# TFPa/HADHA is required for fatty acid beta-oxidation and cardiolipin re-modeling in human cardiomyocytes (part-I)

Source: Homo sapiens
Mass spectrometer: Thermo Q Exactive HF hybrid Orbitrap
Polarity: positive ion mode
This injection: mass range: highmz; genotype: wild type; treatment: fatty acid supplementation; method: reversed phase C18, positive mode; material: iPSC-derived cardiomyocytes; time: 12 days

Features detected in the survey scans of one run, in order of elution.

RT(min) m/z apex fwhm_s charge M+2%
6.55 1648.8566 3.0e5 3 1 23
6.55 1270.9859 2.9e5 4 2 -
6.55 1539.2201 2.7e5 4 1 62
6.56 1600.3489 2.2e6 3 1 57
6.56 1622.3322 1.6e6 3 1 64
6.56 1228.9986 7.2e5 3 2 -
6.56 1596.3145 3.9e5 4 - -
6.56 1635.8475 3.7e5 3 1 59
6.56 1636.3513 3.4e5 3 1 64
6.56 1574.3362 3.2e5 3 1 59
6.56 1216.9946 3.1e5 3 1 30
6.56 1257.9786 2.6e5 4 2 -
6.58 1597.3202 3.6e5 4 1 20
6.79 1212.0388 3.6e5 3 1 36
6.79 1262.0541 3.1e5 3 1 38
6.83 1361.8704 8.9e5 4 1 33
6.83 1339.8890 6.1e5 4 1 34
7.38 1216.0693 9.9e6 3 1 36
7.38 1274.0257 4.1e5 3 1 60
7.42 1242.0828 3.3e5 3 1 38
7.49 1318.2383 5.4e5 3 1 42
7.50 1292.2228 2.8e5 3 1 42
7.99 1389.0489 4.7e5 5 - -
7.99 1391.0474 3.5e5 5 1 -
7.99 1272.9536 2.6e5 5 1 -
8.00 1448.0039 2.7e5 6 - -
8.01 1330.0863 1.7e6 5 1 -
8.01 1340.1161 5.0e5 4 1 50
8.01 1272.1304 5.4e7 5 1 38
8.01 1267.1753 2.1e6 3 1 39
8.01 1335.0988 3.2e5 4 1 12
8.03 1332.0888 1.3e6 5 1 40
8.03 1388.0452 6.2e5 5 - -
8.03 1390.0458 5.7e5 5 - -
8.81 1539.9290 3.3e5 4 1 42
8.83 1467.9286 4.4e5 3 1 49
8.83 1490.9128 3.1e5 3 - -
8.83 1518.9445 3.7e5 5 1 -
8.86 1423.9639 2.1e6 4 1 36
8.86 1440.9921 2.0e6 4 1 46
